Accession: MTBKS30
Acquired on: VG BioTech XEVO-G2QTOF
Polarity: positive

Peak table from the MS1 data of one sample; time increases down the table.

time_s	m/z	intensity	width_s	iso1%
767	449.108	3.4e2	2	-
767	314.901	3.4e2	1	-
767	85.028	5.6e2	1	-
767	201.020	5.4e2	1	-
767	345.920	4.8e2	1	-
767	138.058	4.6e2	1	-
767	341.910	4.5e2	1	-
767	336.918	3.4e2	1	-
767	211.535	3.4e2	1	-
767	97.028	3.3e2	1	-
767	445.029	3.3e2	1	-
767	160.027	7.3e2	1	-
767	137.964	7.0e2	3	-
767	278.996	4.3e2	1	-
767	241.050	4.2e2	1	-
767	446.046	3.7e2	1	-
767	182.015	2.8e2	1	-
767	282.998	5.9e2	1	-
767	304.891	5.2e2	1	-
767	153.035	4.4e2	1	-
767	275.995	3.6e2	1	-
767	183.989	3.0e2	1	-
767	157.974	2.9e2	2	-
768	332.916	5.0e2	1	-
768	284.989	3.9e2	0	-
768	231.974	5.4e2	1	-
768	182.022	5.3e2	1	-
768	343.918	5.3e2	2	-
768	304.898	3.8e2	1	-
768	289.888	3.8e2	1	-
768	92.006	3.6e2	2	-
768	190.972	3.4e2	1	-
768	257.937	3.3e2	1	-
768	138.976	4.4e2	1	-
768	334.909	3.5e2	1	-
768	101.965	3.4e2	2	-
768	289.900	2.9e2	1	-
768	196.995	5.4e2	1	-
768	89.008	3.9e2	2	-
768	144.990	3.9e2	2	-
768	147.074	3.3e2	1	-
768	288.893	3.0e2	1	-
768	201.023	2.8e2	0	-
768	91.007	7.0e2	1	-
768	263.900	3.4e2	1	-
768	147.950	2.9e2	1	-
768	99.969	7.1e2	1	-
768	153.959	5.9e2	3	-
768	125.972	5.8e2	1	-
768	92.502	5.7e2	1	-
768	117.959	5.4e2	3	-
768	144.983	4.8e2	1	-
768	98.962	4.5e2	2	-
768	109.521	7.2e2	2	-
768	92.002	4.8e2	1	-
768	233.969	3.2e2	1	-
768	147.954	2.9e2	1	-
768	176.954	5.0e2	2	-
768	354.929	4.1e2	1	-
768	81.521	3.5e2	1	-
768	167.998	3.3e2	1	-
768	102.034	7.6e2	2	-
768	176.951	4.8e2	1	-
768	113.519	4.2e2	1	-
768	160.984	3.7e2	1	-
768	289.982	3.6e2	1	-
768	81.520	3.2e2	1	-
769	231.977	6.1e2	1	-
769	113.963	3.8e2	2	-
769	98.960	4.4e2	1	-
769	110.521	3.5e2	2	-
769	183.978	3.0e2	1	-
769	236.956	3.7e2	2	-
769	108.022	3.4e2	1	-
769	149.984	3.1e2	1	-
769	154.993	5.4e2	2	-
769	179.993	3.5e2	1	-
769	165.978	3.2e2	1	-
769	160.980	2.8e2	1	-
769	256.917	6.9e2	3	-
770	165.988	3.3e2	2	-
770	313.909	2.8e2	1	-
770	148.058	3.4e2	1	-
770	125.961	3.0e2	2	-
770	154.967	6.6e2	4	-
770	114.015	3.8e2	1	-
770	160.980	3.8e2	1	-
770	163.037	3.5e2	1	-
771	137.964	4.5e2	3	-
771	125.965	3.3e2	2	-
771	185.984	2.9e2	1	-
772	188.975	3.4e2	1	-
772	140.951	4.3e2	4	-
772	144.982	2.9e2	1	-
772	108.960	3.2e2	3	-
772	149.987	7.5e2	3	-
772	109.519	2.9e2	1	-
772	130.005	3.9e2	1	-
772	143.956	4.0e2	1	-
773	158.001	4.0e2	3	-
773	125.962	3.1e2	1	-
773	151.978	3.0e2	2	-
773	241.882	3.9e2	1	-
773	186.953	3.3e2	1	-
773	137.965	4.1e2	2	-
773	144.984	3.7e2	1	-
773	158.004	3.5e2	1	-
773	140.998	3.5e2	2	-
773	224.986	3.2e2	1	-
773	282.908	5.0e2	1	-
774	154.962	3.8e2	1	-
774	176.953	4.0e2	2	-
774	176.949	5.1e2	1	-
774	174.952	5.4e2	1	-
774	89.506	4.9e2	3	-
775	188.958	2.8e2	3	-
775	178.991	3.7e2	1	-
775	253.908	6.0e2	1	-
775	160.982	4.8e2	3	-
775	249.911	4.6e2	2	-
775	354.831	2.9e2	1	-
775	284.914	5.6e2	1	-
775	353.833	3.6e2	1	-
775	166.985	2.9e2	2	-
775	354.838	5.1e2	2	-
775	283.913	3.4e2	1	-
775	258.911	3.3e2	1	-
775	243.883	3.6e2	1	-
776	258.885	4.4e2	3	-
776	253.911	3.6e2	1	-
776	284.911	5.2e2	1	-
776	242.883	4.0e2	1	-
776	313.814	3.0e2	2	-
776	341.811	4.2e2	1	-
776	110.520	4.1e2	1	-
776	213.889	4.2e2	1	-
776	354.845	3.2e2	1	-
776	242.887	5.6e2	1	-
777	144.982	4.8e2	3	-
777	255.916	3.7e2	2	-
777	178.990	3.2e2	2	-
777	140.951	3.0e2	2	-
777	165.984	7.0e2	2	-
777	90.505	5.1e2	5	-
777	283.912	3.4e2	4	-
777	190.957	2.9e2	2	-
777	158.005	3.1e2	2	-
777	156.993	2.9e2	1	-
777	113.016	3.5e2	3	-
777	186.978	5.1e2	1	-
777	91.504	2.9e2	1	-
778	158.001	4.8e2	4	-
778	154.967	5.9e2	1	-
778	165.977	2.9e2	1	-
778	111.986	3.1e2	2	-
778	140.995	4.3e2	1	-
779	165.981	5.0e2	2	-
779	169.964	5.0e2	2	-
780	202.952	4.9e2	3	-
780	234.948	3.0e2	2	-
780	143.962	2.9e2	2	-
780	137.988	3.0e2	4	-
781	111.987	3.2e2	2	-
781	186.981	4.3e2	3	-
781	181.979	3.3e2	4	-
781	159.968	3.3e2	0	-
781	165.984	3.3e2	2	-
781	199.987	5.7e2	3	-
781	141.982	3.5e2	5	-
781	109.022	4.3e2	4	-
781	154.965	5.9e2	2	-
781	186.978	3.5e2	1	-
781	165.981	3.2e2	1	-
781	139.963	3.8e2	4	-
781	142.959	3.5e2	1	-
781	137.987	3.1e2	2	-
782	202.952	5.8e2	3	-
782	98.512	5.5e2	7	-
782	96.963	3.2e2	1	-
782	169.965	6.7e2	3	-
782	180.988	4.3e2	1	-
782	241.882	6.5e2	1	-
782	111.984	4.5e2	2	-
782	140.995	3.8e2	1	-
783	183.986	3.9e2	7	-
783	90.505	3.5e2	2	-
783	97.968	3.6e2	3	-
783	180.991	3.6e2	1	-
783	139.989	3.5e2	1	-
783	181.977	3.0e2	2	-
783	199.986	5.9e2	2	-
784	159.968	3.4e2	1	-
784	98.514	3.7e2	1	-
784	111.522	3.0e2	2	-
784	241.881	6.3e2	1	-
784	139.987	5.0e2	2	-
784	172.956	3.3e2	6	-
784	143.957	4.6e2	2	-
784	139.961	4.2e2	1	-
784	241.889	3.1e2	1	-
